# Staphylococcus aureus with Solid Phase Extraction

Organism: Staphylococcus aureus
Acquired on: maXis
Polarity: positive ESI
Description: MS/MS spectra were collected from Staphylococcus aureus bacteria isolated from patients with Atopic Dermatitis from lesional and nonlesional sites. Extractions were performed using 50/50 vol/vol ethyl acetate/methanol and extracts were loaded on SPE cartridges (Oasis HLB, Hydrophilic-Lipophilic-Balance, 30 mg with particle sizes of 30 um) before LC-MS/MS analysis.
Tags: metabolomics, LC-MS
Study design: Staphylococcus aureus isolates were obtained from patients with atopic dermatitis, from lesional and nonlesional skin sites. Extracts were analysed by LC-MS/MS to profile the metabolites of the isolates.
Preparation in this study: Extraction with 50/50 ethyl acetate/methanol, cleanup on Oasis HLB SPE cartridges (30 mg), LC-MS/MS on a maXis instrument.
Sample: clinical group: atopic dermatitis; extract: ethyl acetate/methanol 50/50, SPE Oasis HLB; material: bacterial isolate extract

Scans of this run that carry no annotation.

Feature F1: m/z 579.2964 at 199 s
[167.0739,0.08] [185.0956,0.06] [208.1120,0.11] [229.1538,1.00] [230.1596,0.39] [235.1058,0.07] [238.1140,0.08] [239.1404,0.06] [245.1311,0.06] [256.1458,0.09] [264.1429,0.06] [281.1532,0.06] [315.1509,0.09] [326.1655,0.07] [335.1711,0.05] [343.1954,0.08] [401.1721,0.08] [403.1933,0.07] [440.2498,0.14] [516.2001,0.06] [532.2435,0.07] [534.2212,0.06]

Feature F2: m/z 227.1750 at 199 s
[86.0920,0.12] [114.0944,0.12] [151.1123,0.06] [182.1493,0.14] [187.0037,0.11] [199.1760,0.14] [227.1717,1.00]

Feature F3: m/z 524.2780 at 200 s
[95.0106,0.29] [96.0661,0.24] [171.1509,0.79] [199.1420,1.00] [233.1187,0.20] [233.1582,0.20] [245.1166,0.79] [250.9138,0.18] [267.0967,0.20] [284.0775,0.17] [321.0995,0.28] [336.1711,0.38] [342.9033,0.23] [346.0913,0.19] [347.9309,0.19] [352.2012,0.21] [380.1788,0.17] [425.2069,0.76] [425.7097,0.41] [430.2055,0.18] [480.2596,0.19] [508.2324,0.25]

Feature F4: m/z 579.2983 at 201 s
[192.0722,0.19] [195.0749,0.30] [200.1162,0.18] [207.1132,0.24] [211.1500,0.25] [212.1069,0.21] [212.1304,0.18] [217.1168,0.23] [219.1487,0.20] [229.1142,0.30] [229.1567,1.00] [230.1655,0.33] [231.1071,0.22] [301.1467,0.19] [309.2010,0.18] [322.1394,0.23] [326.1970,0.23] [339.2148,0.25] [440.1646,0.18] [440.2560,0.35] [536.1913,0.19] [577.2893,0.19]

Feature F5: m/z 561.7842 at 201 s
[136.0743,0.54] [199.1055,0.19] [217.1381,0.22] [230.1112,0.64] [230.1562,0.15] [235.1439,0.76] [236.1433,0.22] [263.0901,0.15] [263.1404,1.00] [264.1447,0.27] [266.0699,0.15] [285.1188,0.15] [348.1549,0.19] [359.2108,0.29] [360.1927,0.26] [367.2291,0.15] [430.7193,0.21] [502.2733,0.15] [507.2610,0.19] [518.1958,0.25] [521.9977,0.19] [527.2784,0.27]

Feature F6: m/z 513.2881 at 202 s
[101.0695,0.08] [148.0601,0.05] [171.1478,0.18] [181.0957,0.04] [195.1151,0.06] [199.1227,0.06] [199.1451,0.09] [209.0910,0.09] [217.1297,0.04] [229.1608,0.05] [245.1129,1.00] [246.1229,0.11] [306.1388,0.07] [341.1985,0.04] [342.1772,0.21] [343.1866,0.04] [414.2163,0.07] [427.2703,0.14] [455.2350,0.09] [455.2718,0.20] [472.2871,0.07] [486.2757,0.04]

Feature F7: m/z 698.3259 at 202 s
[115.0857,0.14] [171.0796,0.28] [173.0525,0.26] [191.0791,0.15] [228.1292,0.16] [229.1506,1.00] [230.1557,0.21] [237.1633,0.15] [242.1223,0.20] [279.1754,0.16] [302.1392,0.15] [309.1440,0.32] [316.1956,0.15] [331.1534,0.16] [385.1800,0.16] [417.1751,0.13] [436.1977,0.16] [440.2407,0.16] [462.2484,0.17] [484.2098,0.18] [556.2547,0.24] [570.2410,0.13]

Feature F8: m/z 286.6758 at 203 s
[111.0845,0.14] [120.0731,0.24] [121.0819,0.13] [126.0518,0.14] [132.1039,1.00] [133.1030,0.15] [134.1002,0.33] [151.1250,0.12] [169.1340,0.19] [195.1090,0.17] [197.1220,0.21] [198.1323,0.18] [217.1313,0.20] [218.1328,0.16] [219.1378,0.10] [229.1063,0.16] [245.1243,0.04]

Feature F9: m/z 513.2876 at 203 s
[167.1178,0.16] [171.1507,0.47] [191.0511,0.15] [197.1266,0.13] [199.1477,0.16] [204.1070,0.26] [218.1298,0.23] [230.1059,0.20] [239.1340,0.28] [245.0663,0.19] [245.1087,1.00] [246.1144,0.19] [258.1638,0.14] [330.2101,0.13] [342.1858,0.15] [344.1774,0.18] [356.1696,0.27] [399.2489,0.22] [427.2766,0.23] [434.1846,0.21] [454.2361,0.21] [474.9546,0.22]

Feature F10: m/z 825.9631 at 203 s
[213.1136,0.05] [231.0899,0.05] [245.1025,0.06] [245.8968,0.14] [247.9387,0.06] [252.1360,0.05] [254.9705,0.08] [261.0722,0.06] [261.9118,0.08] [266.9028,0.06] [337.8876,0.06] [341.1223,0.06] [354.1176,0.06] [357.9170,0.05] [360.8857,0.06] [411.9434,0.08] [581.9409,0.12] [583.9479,0.10] [693.8658,0.06] [693.9574,0.07] [695.9493,0.07] [825.9744,1.00]

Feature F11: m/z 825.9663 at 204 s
[133.9677,0.07] [235.1200,0.06] [261.9071,0.09] [263.9001,0.13] [264.8968,0.07] [265.8723,0.06] [268.8617,0.07] [343.1888,0.06] [359.9101,0.06] [363.1680,0.08] [397.7476,0.07] [405.9193,0.06] [431.1941,0.06] [468.9055,0.07] [512.2513,0.06] [581.9124,0.12] [581.9507,0.13] [602.0148,0.07] [603.2033,0.09] [693.9362,0.11] [823.3558,0.06] [825.9678,1.00]

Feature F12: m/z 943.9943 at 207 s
[360.1936,0.05] [364.1650,0.06] [394.2508,0.05] [413.1447,0.07] [425.2902,0.11] [467.2354,0.07] [527.2766,0.15] [531.1465,0.07] [574.2178,0.07] [577.0862,0.04] [621.9278,0.07] [653.3425,0.06] [656.3549,0.05] [657.2217,0.09] [673.3583,0.05] [675.3612,0.05] [711.2701,0.08] [736.9333,0.05] [746.2118,0.07] [794.7695,0.04] [911.5409,0.07] [943.9882,1.00]

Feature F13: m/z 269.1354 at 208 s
[95.0830,0.06] [223.0853,0.05] [229.2064,0.11] [245.9357,0.11] [247.0718,0.08] [269.1322,1.00]

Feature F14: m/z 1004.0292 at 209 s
[173.0738,0.06] [271.1560,0.09] [376.1769,0.06] [383.1602,0.09] [435.1701,0.06] [480.1598,0.07] [556.6952,0.06] [619.3212,0.07] [630.3770,0.08] [649.4097,0.08] [667.1339,0.09] [675.3367,0.08] [681.1322,0.10] [769.2803,0.10] [788.9130,0.07] [858.7190,0.09] [861.4000,0.06] [898.1499,0.11] [943.9944,1.00] [944.9875,0.23] [945.9858,0.06] [1001.5959,0.10]

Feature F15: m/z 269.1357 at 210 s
[209.4351,0.03] [230.1463,0.11] [245.0540,0.12] [269.1348,1.00]

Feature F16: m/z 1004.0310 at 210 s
[180.9092,0.12] [188.0777,0.17] [283.1460,0.08] [301.0842,0.11] [361.1425,0.08] [412.1781,0.10] [417.1871,0.10] [493.2241,0.07] [544.6987,0.07] [548.3278,0.06] [569.2429,0.11] [575.2998,0.09] [589.3207,0.09] [644.3340,0.10] [710.8989,0.11] [748.3157,0.09] [769.9478,0.08] [773.4152,0.09] [943.9875,1.00] [944.9571,0.11] [944.9985,0.11] [964.9693,0.10]

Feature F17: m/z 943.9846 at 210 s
[169.1319,0.15] [192.0916,0.12] [213.1002,0.20] [217.1120,0.09] [226.1236,0.09] [249.1343,0.11] [308.1607,0.14] [308.1882,0.15] [330.1241,0.11] [331.1586,0.10] [343.2444,0.14] [489.8965,0.13] [500.2401,0.14] [552.3738,0.10] [627.7158,0.10] [653.3931,0.10] [657.9726,0.09] [666.2893,0.11] [684.7607,0.15] [860.4061,0.09] [879.2636,0.11] [943.9875,1.00]

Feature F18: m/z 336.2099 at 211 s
[86.0958,0.19] [103.0510,0.10] [120.0810,0.75] [126.0547,0.07] [132.1007,1.00] [133.0965,0.08] [171.1496,0.67] [195.1077,0.11] [199.1441,0.29] [200.1492,0.09] [212.1371,0.13] [217.1332,0.35] [218.1501,0.14] [252.2047,0.07] [263.1363,0.08] [279.1685,0.08] [280.1756,0.15] [281.1858,0.07] [294.1824,0.13] [296.1948,0.27] [314.1875,0.09] [315.1924,0.09]

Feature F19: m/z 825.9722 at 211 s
[175.9956,0.10] [218.1379,0.10] [227.9369,0.10] [244.8908,0.13] [263.1379,0.12] [268.8656,0.11] [272.9457,0.11] [274.1047,0.13] [299.8965,0.12] [299.9388,0.11] [329.9825,0.11] [358.8874,0.18] [365.2203,0.10] [373.2104,0.12] [414.1558,0.10] [423.2331,0.14] [430.2429,0.11] [449.9249,0.19] [541.0573,0.10] [581.9250,0.10] [583.9415,0.11] [825.9612,1.00]

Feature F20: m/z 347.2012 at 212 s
[120.0841,0.05] [138.0446,0.08] [139.0548,0.06] [150.0464,0.06] [171.1029,0.04] [171.1469,1.00] [172.1490,0.14] [188.0802,0.08] [199.1409,0.52] [200.0778,0.05] [200.1478,0.07] [217.0582,0.04] [217.0939,0.05] [217.1385,0.04] [221.1220,0.05] [222.1229,0.04] [245.1331,0.05] [246.1365,0.05] [285.1057,0.06] [334.1685,0.08] [335.1494,0.05] [336.1676,0.04]

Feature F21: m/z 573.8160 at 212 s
[118.0829,0.19] [121.0783,0.09] [171.1498,0.49] [172.1506,0.11] [199.0936,0.10] [199.1437,1.00] [208.1080,0.13] [215.1318,0.09] [245.1233,0.15] [267.0935,0.13] [296.1979,0.11] [344.1803,0.20] [345.1806,0.09] [349.1494,0.09] [455.2576,0.10] [474.7465,0.34] [475.1817,0.09] [475.2500,0.38] [475.7444,0.10] [480.2563,0.20] [508.2466,0.09] [526.2612,0.14]

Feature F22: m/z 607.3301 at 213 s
[164.0811,0.16] [186.1264,0.09] [199.1359,0.10] [213.0893,0.16] [213.1533,0.21] [230.1123,1.00] [231.1197,0.29] [234.1414,0.13] [268.1655,0.11] [270.1697,0.10] [316.2050,0.10] [337.2307,0.10] [376.2195,0.09] [380.1878,0.09] [399.2134,0.11] [433.1710,0.09] [452.9280,0.10] [462.2680,0.10] [593.3321,0.14] [594.3251,0.16] [595.3219,0.12] [596.3254,0.09]

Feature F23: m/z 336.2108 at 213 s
[86.0977,0.36] [98.0563,0.18] [120.0797,0.77] [121.0840,0.07] [126.0511,0.08] [132.1005,1.00] [167.1159,0.27] [169.1333,0.11] [171.1506,0.68] [195.1137,0.60] [199.1433,0.62] [205.1704,0.06] [212.1387,0.08] [217.1372,0.24] [218.1431,0.07] [225.1251,0.09] [245.1320,0.32] [279.1681,0.28] [294.1763,0.08] [296.1903,0.22] [297.2020,0.08] [314.1940,0.25]

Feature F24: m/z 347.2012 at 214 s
[98.0599,0.12] [117.0751,0.16] [132.0990,0.07] [171.1508,1.00] [171.7989,0.04] [199.0990,0.13] [199.1429,0.50] [200.1512,0.10] [200.1609,0.12] [217.0908,0.09] [221.1293,0.17] [235.1079,0.22] [237.1160,0.13] [245.1346,0.08] [249.8791,0.15] [259.8119,0.05] [314.1781,0.13] [317.1736,0.05] [325.2153,0.10] [334.1657,0.08]

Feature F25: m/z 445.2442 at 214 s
[136.0795,0.32] [155.0770,0.23] [183.1539,0.23] [201.0967,0.25] [217.1318,0.26] [229.1513,0.92] [230.1469,0.17] [235.1472,1.00] [252.1288,0.24] [253.1323,0.17] [263.1359,0.54] [307.1234,0.20] [308.1986,0.22] [321.1725,0.17] [342.1708,0.20] [344.1976,0.18] [348.1035,0.24] [383.2007,0.31] [383.2386,0.60] [384.2336,0.60] [399.2023,0.28] [445.2472,0.24]

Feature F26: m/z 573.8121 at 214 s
[126.0484,0.16] [171.1464,0.36] [175.0609,0.19] [179.0410,0.14] [199.1467,1.00] [201.1364,0.17] [211.1534,0.15] [227.1115,0.16] [279.1724,0.20] [345.1872,0.14] [395.1643,0.21] [417.2179,0.21] [427.2891,0.13] [431.2547,0.15] [447.2241,0.15] [449.2561,0.26] [464.7369,0.17] [474.7410,0.36] [475.2477,0.27] [475.7420,0.29] [480.2673,0.13] [565.2540,0.15]

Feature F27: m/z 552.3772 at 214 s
[93.0704,0.22] [104.0447,0.20] [117.9381,0.24] [173.0577,0.22] [201.0726,0.27] [211.1444,0.20] [229.1534,1.00] [230.1525,0.14] [239.8600,0.18] [250.9151,0.19] [251.9957,0.31] [301.1258,0.15] [311.1777,0.20] [312.2011,0.22] [323.1794,0.16] [328.9831,0.14] [422.2594,0.15] [440.2820,0.15] [451.9584,0.20] [469.1565,0.19] [534.1037,0.15] [552.3829,0.94]

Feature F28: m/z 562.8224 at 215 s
[118.0841,0.31] [169.1296,0.08] [171.1520,0.29] [181.1350,0.08] [195.1145,0.09] [199.1424,0.50] [200.1463,0.21] [227.1017,0.17] [229.1574,0.11] [245.1235,0.31] [295.1692,0.09] [314.1977,0.08] [342.1823,0.16] [344.1803,1.00] [345.1890,0.16] [358.2104,0.16] [453.2122,0.13] [455.2786,0.11] [464.2792,0.08] [465.1837,0.09] [472.2299,0.17] [555.3188,0.12]

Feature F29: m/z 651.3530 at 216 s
[201.1028,0.13] [201.1230,0.47] [212.1316,0.10] [217.1338,0.40] [230.1151,1.00] [231.1166,0.11] [253.1354,0.09] [254.0970,0.11] [300.1927,0.11] [303.8723,0.12] [337.2226,0.15] [338.2240,0.15] [348.1531,0.14] [399.1835,0.11] [418.2559,0.10] [439.2246,0.09] [463.2601,0.11] [482.2328,0.12] [484.2986,0.09] [507.2478,0.11] [555.8456,0.09] [594.3192,0.22]

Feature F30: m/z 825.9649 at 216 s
[198.9437,0.05] [229.1585,0.05] [244.8832,0.05] [245.8918,0.13] [247.8887,0.06] [261.1221,0.05] [262.8868,0.06] [268.1716,0.05] [337.9012,0.07] [340.1452,0.05] [377.2128,0.07] [399.2278,0.05] [467.9470,0.05] [469.9116,0.06] [581.9335,0.12] [636.3295,0.06] [694.9261,0.07] [724.4119,0.07] [773.8651,0.05] [786.6892,0.05] [822.0012,0.09] [825.9659,1.00]

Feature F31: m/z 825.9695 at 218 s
[157.1217,0.05] [161.1622,0.04] [173.0791,0.04] [177.0330,0.06] [245.1161,0.09] [245.8930,0.07] [263.9039,0.05] [291.9473,0.04] [293.9330,0.05] [315.9025,0.04] [376.9002,0.04] [380.2298,0.05] [407.1122,0.05] [449.9071,0.06] [450.6790,0.05] [469.9124,0.06] [581.9220,0.07] [693.9422,0.07] [694.9365,0.04] [791.0239,0.05] [822.0140,0.12] [825.9636,1.00]

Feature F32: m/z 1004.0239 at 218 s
[83.0217,0.16] [179.0652,0.14] [223.8608,0.13] [226.1122,0.15] [245.1074,0.11] [247.0302,0.18] [307.1140,0.13] [314.1355,0.13] [345.8225,0.11] [361.1954,0.12] [377.1593,0.11] [449.1433,0.12] [601.2445,0.11] [670.1297,0.13] [680.7595,0.12] [719.8411,0.13] [763.0986,0.14] [937.4887,0.12] [943.8652,0.18] [944.0043,1.00] [944.9950,0.39] [988.3551,0.13]

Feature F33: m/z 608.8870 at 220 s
[86.0947,0.24] [129.1020,0.63] [185.1662,1.00] [187.1393,0.31] [187.1707,0.28] [189.0903,0.43] [199.1788,0.25] [213.1642,0.79] [235.1819,0.26] [240.1431,0.25] [245.1166,0.40] [248.1581,0.48] [284.1656,0.39] [285.1528,0.27] [296.1981,0.28] [306.1430,0.21] [314.2086,0.26] [342.2039,0.34] [368.1993,0.27] [415.2627,0.42] [418.2192,0.25] [512.2705,0.30]

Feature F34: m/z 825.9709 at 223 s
[166.0234,0.07] [229.9184,0.10] [243.9913,0.07] [245.8906,0.17] [247.9439,0.07] [252.9270,0.07] [261.9207,0.07] [263.9113,0.08] [270.9352,0.07] [337.8961,0.07] [354.1781,0.07] [360.1867,0.11] [377.9092,0.09] [425.2589,0.08] [467.9238,0.07] [469.9198,0.16] [515.0380,0.08] [533.2798,0.07] [581.9458,0.14] [693.8986,0.11] [693.9568,0.13] [825.9647,1.00]

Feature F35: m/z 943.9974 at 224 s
[245.1307,0.08] [289.9852,0.06] [314.1747,0.06] [320.1822,0.12] [321.0919,0.12] [350.1525,0.07] [358.2162,0.05] [470.4754,0.06] [503.8031,0.09] [565.9523,0.06] [589.2864,0.07] [657.9772,0.06] [698.0167,0.06] [816.8333,0.06] [825.2432,0.06] [875.2453,0.06] [899.6431,0.05] [901.9575,0.06] [921.0610,0.14] [941.0054,0.05] [941.3881,0.06] [943.9907,1.00]

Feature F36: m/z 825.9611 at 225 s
[232.9140,0.06] [245.1270,0.06] [245.8957,0.06] [296.1863,0.06] [336.8895,0.05] [339.8981,0.09] [358.1561,0.05] [358.8927,0.10] [374.9221,0.07] [376.1772,0.07] [460.2519,0.06] [493.2678,0.06] [581.8666,0.05] [581.9368,0.15] [585.3215,0.06] [629.3690,0.06] [650.1450,0.05] [725.4185,0.07] [726.4314,0.11] [768.1750,0.06] [823.8953,0.06] [825.9686,1.00]

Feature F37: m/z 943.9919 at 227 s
[178.0481,0.07] [199.1137,0.12] [216.8927,0.11] [229.1200,0.09] [229.1586,0.06] [266.1239,0.08] [292.0989,0.09] [306.8155,0.07] [405.0222,0.06] [408.1480,0.07] [441.1349,0.06] [450.2354,0.07] [473.2679,0.07] [485.7116,0.07] [537.1009,0.06] [540.2905,0.08] [574.0283,0.09] [581.0007,0.08] [619.3068,0.06] [659.2142,0.07] [685.9689,0.06] [943.9928,1.00]

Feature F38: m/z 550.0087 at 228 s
[112.0742,0.16] [115.9595,0.28] [117.9608,0.17] [192.9130,0.17] [195.0996,0.23] [199.1115,0.19] [200.1407,0.17] [212.1003,0.19] [214.0784,0.17] [225.1583,0.23] [247.9231,0.16] [253.1379,0.19] [297.1990,0.29] [336.2009,0.19] [342.1789,0.64] [361.1961,0.17] [376.1884,0.18] [386.9988,0.21] [421.1380,0.18] [473.2760,1.00] [474.2767,0.52] [475.2860,0.26]

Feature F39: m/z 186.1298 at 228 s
[77.0075,0.16] [127.0922,0.11] [145.1042,0.13] [146.9665,0.22] [148.9613,0.13] [153.9575,0.26] [163.1145,0.55] [164.1167,0.30] [181.1221,0.35] [186.1307,1.00]

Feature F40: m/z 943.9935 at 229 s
[95.0788,0.08] [200.1011,0.08] [230.1573,0.09] [268.1596,0.08] [273.1506,0.09] [312.1991,0.09] [326.1721,0.09] [336.9405,0.09] [344.1894,0.10] [345.2037,0.10] [360.1928,0.12] [411.1277,0.09] [575.7535,0.08] [586.7723,0.12] [618.3557,0.08] [653.2379,0.12] [665.6867,0.09] [681.7274,0.09] [756.3779,0.08] [768.8812,0.14] [810.9939,0.09] [943.9918,1.00]

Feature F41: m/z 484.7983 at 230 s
[86.0928,0.28] [87.0641,0.31] [121.0817,0.27] [132.1014,1.00] [133.1045,0.22] [169.1318,0.41] [171.1105,0.60] [178.0785,0.28] [197.1317,0.45] [199.1095,0.68] [211.1399,0.30] [253.1959,0.24] [276.8795,0.23] [280.1648,0.42] [282.1750,0.24] [298.1499,0.23] [298.1808,0.38] [299.1779,0.30] [301.1895,0.22] [342.1880,0.30] [397.2419,0.52] [473.2713,0.49]

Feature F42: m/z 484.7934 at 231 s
[86.0971,0.41] [132.1015,1.00] [133.1063,0.37] [171.1171,0.33] [209.1312,0.14] [214.1522,0.14] [217.1332,0.19] [279.1557,0.26] [279.1667,0.31] [296.1939,0.41] [298.1792,0.43] [298.6906,0.16] [342.1808,0.19] [345.7119,0.17] [346.2082,0.17] [395.2721,0.33] [397.2483,0.26] [398.2425,0.32] [466.2957,0.24] [472.1629,0.17] [473.2763,0.68] [474.2751,0.19]

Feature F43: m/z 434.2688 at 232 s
[86.0933,0.16] [121.0889,0.16] [132.1026,0.46] [169.1338,0.19] [176.1030,0.20] [195.0941,0.14] [195.1184,0.15] [197.1259,0.32] [247.1529,0.18] [267.1874,0.10] [295.1738,0.32] [296.1970,0.44] [297.1987,0.08] [298.1382,0.10] [331.1736,0.17] [342.1868,0.15] [367.2613,0.14] [393.1973,0.11] [395.2700,1.00] [396.2195,0.12] [396.2728,0.12] [416.9333,0.07]

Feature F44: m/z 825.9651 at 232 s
[127.0382,0.10] [170.9531,0.08] [195.0928,0.10] [245.8883,0.10] [263.8970,0.14] [301.9252,0.11] [306.9199,0.07] [319.1932,0.06] [327.1283,0.06] [360.1927,0.08] [488.8324,0.07] [496.8649,0.07] [498.2578,0.08] [525.1588,0.06] [542.1611,0.09] [565.9395,0.06] [580.9257,0.07] [581.9305,0.10] [693.9549,0.13] [713.9586,0.11] [734.7639,0.07] [825.9652,1.00]

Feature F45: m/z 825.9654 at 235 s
[173.0173,0.06] [203.1062,0.11] [223.8922,0.05] [227.9336,0.05] [247.9269,0.06] [263.1342,0.05] [312.0917,0.08] [323.1269,0.06] [335.9140,0.05] [339.8942,0.05] [360.1667,0.06] [379.1550,0.06] [440.2572,0.08] [469.9057,0.06] [470.8982,0.06] [581.9421,0.11] [583.3362,0.05] [676.0181,0.05] [693.9442,0.19] [695.9384,0.08] [822.0648,0.05] [825.9661,1.00]

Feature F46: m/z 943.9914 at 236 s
[147.0696,0.11] [184.1555,0.10] [245.1172,0.12] [278.8161,0.10] [337.1923,0.11] [342.1770,0.08] [361.2112,0.06] [368.1639,0.09] [395.1171,0.06] [411.1717,0.10] [442.1151,0.10] [471.0372,0.07] [561.0358,0.06] [584.3083,0.07] [588.2316,0.07] [642.2291,0.07] [664.3091,0.06] [772.1410,0.07] [834.7396,0.12] [848.2817,0.10] [857.6586,0.07] [943.9932,1.00]

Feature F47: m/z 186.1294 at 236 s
[163.1161,1.00] [164.0765,0.04] [167.0988,0.08] [181.0655,0.14] [181.1236,0.49] [182.1275,0.10]

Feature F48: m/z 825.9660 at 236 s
[169.1030,0.08] [183.9552,0.08] [229.9266,0.10] [245.1139,0.09] [247.8946,0.07] [263.9068,0.12] [270.9456,0.06] [273.1169,0.08] [276.8908,0.07] [335.9037,0.08] [337.8995,0.08] [365.2066,0.08] [381.9651,0.07] [385.2453,0.06] [412.9275,0.06] [469.9292,0.11] [543.9641,0.09] [593.7019,0.06] [600.2477,0.08] [693.9390,0.11] [821.9599,0.07] [825.9756,1.00]

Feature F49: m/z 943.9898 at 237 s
[199.0898,0.15] [215.1341,0.08] [305.1621,0.05] [411.2259,0.06] [442.2405,0.10] [460.1595,0.06] [543.2126,0.06] [555.3152,0.10] [573.3760,0.07] [633.7368,0.10] [638.3365,0.05] [643.3589,0.06] [646.2966,0.06] [701.2484,0.06] [709.2985,0.07] [764.4006,0.05] [791.3940,0.06] [806.0193,0.10] [834.2687,0.08] [839.3995,0.08] [916.1546,0.06] [943.9995,1.00]

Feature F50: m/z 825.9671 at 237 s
[208.0779,0.05] [230.1097,0.04] [245.1136,0.04] [245.8867,0.05] [259.9608,0.05] [261.1275,0.05] [274.9315,0.05] [337.9011,0.11] [353.9582,0.04] [360.8949,0.06] [389.9418,0.06] [407.8998,0.05] [409.8814,0.05] [418.1849,0.05] [581.9395,0.07] [620.2523,0.04] [635.2897,0.04] [677.9695,0.04] [693.9484,0.08] [695.9495,0.05] [758.4307,0.05] [825.9682,1.00]

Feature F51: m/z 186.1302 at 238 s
[108.0539,0.09] [127.0964,0.14] [151.1461,0.12] [153.9068,0.05] [161.9634,0.17] [163.0616,0.15] [163.1150,1.00] [164.1061,0.15] [167.1405,0.17] [179.9790,0.13] [181.1240,0.11] [181.9480,0.09] [186.1336,0.39]

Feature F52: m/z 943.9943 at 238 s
[235.0887,0.14] [238.1072,0.12] [257.1415,0.08] [323.1389,0.06] [329.2003,0.10] [331.9593,0.05] [344.1765,0.11] [408.2206,0.05] [446.2719,0.09] [551.0817,0.05] [582.8355,0.06] [597.3123,0.06] [634.3409,0.05] [638.3222,0.06] [657.9434,0.07] [709.4107,0.05] [715.3661,0.06] [814.3395,0.05] [844.5103,0.05] [863.3649,0.05] [887.4280,0.06] [943.9844,1.00]

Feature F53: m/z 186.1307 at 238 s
[99.9663,0.16] [117.0747,0.17] [145.1045,0.20] [163.1147,1.00] [181.1243,0.38] [181.9483,0.10] [182.9429,0.04]

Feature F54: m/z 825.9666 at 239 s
[245.8693,0.08] [246.9173,0.09] [259.9543,0.06] [261.9073,0.08] [272.9381,0.07] [296.2573,0.08] [309.9044,0.07] [337.8962,0.16] [339.9530,0.08] [360.1828,0.08] [432.1784,0.09] [469.9191,0.08] [561.9277,0.08] [579.9426,0.10] [581.9363,0.12] [582.9517,0.07] [675.9941,0.08] [693.9471,0.14] [725.4076,0.07] [813.4106,0.07] [822.8865,0.06] [825.9610,1.00]

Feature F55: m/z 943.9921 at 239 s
[95.0113,0.09] [213.1272,0.08] [226.1165,0.07] [229.1480,0.10] [231.8546,0.07] [235.1057,0.10] [236.0835,0.11] [266.0708,0.11] [323.1714,0.08] [358.1709,0.06] [364.1951,0.08] [513.9033,0.08] [524.2433,0.12] [583.3264,0.08] [689.6873,0.07] [789.9808,0.10] [803.8295,0.07] [868.4697,0.11] [929.4388,0.08] [941.3764,0.06] [941.8081,0.06] [943.9913,1.00]

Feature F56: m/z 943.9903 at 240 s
[164.9197,0.05] [198.0274,0.07] [245.1157,0.05] [312.1580,0.09] [345.1840,0.04] [360.1945,0.04] [409.2497,0.04] [430.9989,0.05] [435.1930,0.05] [490.2378,0.05] [508.7647,0.09] [512.2917,0.08] [517.2764,0.04] [530.1248,0.06] [540.7047,0.06] [677.3632,0.05] [678.2717,0.04] [774.6090,0.05] [789.9893,0.10] [888.4289,0.05] [905.4796,0.07] [943.9947,1.00]

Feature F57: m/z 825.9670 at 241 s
[185.9289,0.09] [200.1255,0.07] [245.8684,0.08] [249.9315,0.10] [263.8990,0.07] [263.9205,0.08] [272.9372,0.09] [284.8769,0.08] [308.1954,0.09] [308.8958,0.08] [317.8070,0.09] [337.9019,0.10] [367.1364,0.08] [381.1643,0.08] [417.8918,0.09] [442.9151,0.09] [469.9174,0.10] [575.7303,0.12] [581.9542,0.27] [693.9402,0.13] [695.9098,0.08] [825.9634,1.00]

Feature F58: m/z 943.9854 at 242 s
[245.1239,0.05] [326.1843,0.07] [330.1833,0.07] [345.1086,0.07] [365.2346,0.05] [433.1584,0.07] [435.2332,0.08] [453.2394,0.07] [460.1801,0.05] [494.2706,0.09] [504.9473,0.08] [522.2681,0.06] [537.2990,0.07] [619.7899,0.07] [643.0229,0.06] [645.1599,0.09] [804.6373,0.11] [809.9518,0.06] [828.4128,0.08] [926.4755,0.06] [941.3457,0.12] [943.9891,1.00]

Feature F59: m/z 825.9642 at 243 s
[227.9241,0.08] [245.9320,0.12] [247.9244,0.10] [249.1105,0.11] [261.9090,0.11] [263.1359,0.08] [265.8968,0.19] [309.1549,0.10] [330.9001,0.11] [337.9001,0.08] [360.1927,0.25] [367.9538,0.08] [451.9567,0.09] [469.9254,0.17] [561.9372,0.08] [568.9661,0.08] [631.2841,0.08] [673.8107,0.11] [693.9276,0.17] [713.9778,0.09] [754.0106,0.08] [825.9576,1.00]

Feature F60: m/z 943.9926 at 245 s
[229.1217,0.74] [245.1158,0.76] [278.1831,1.00] [340.1768,0.65] [344.1768,0.60] [345.1850,0.93] [397.2407,0.84] [427.2781,0.78] [468.9121,0.78] [488.3029,0.69] [547.2875,0.57] [556.2687,0.71] [557.3018,0.60] [697.8862,0.62] [707.3645,0.63] [762.4305,0.59] [790.0233,0.63] [814.4242,0.74] [845.6139,0.87] [871.7794,0.82] [903.0172,0.72] [925.4569,0.74]
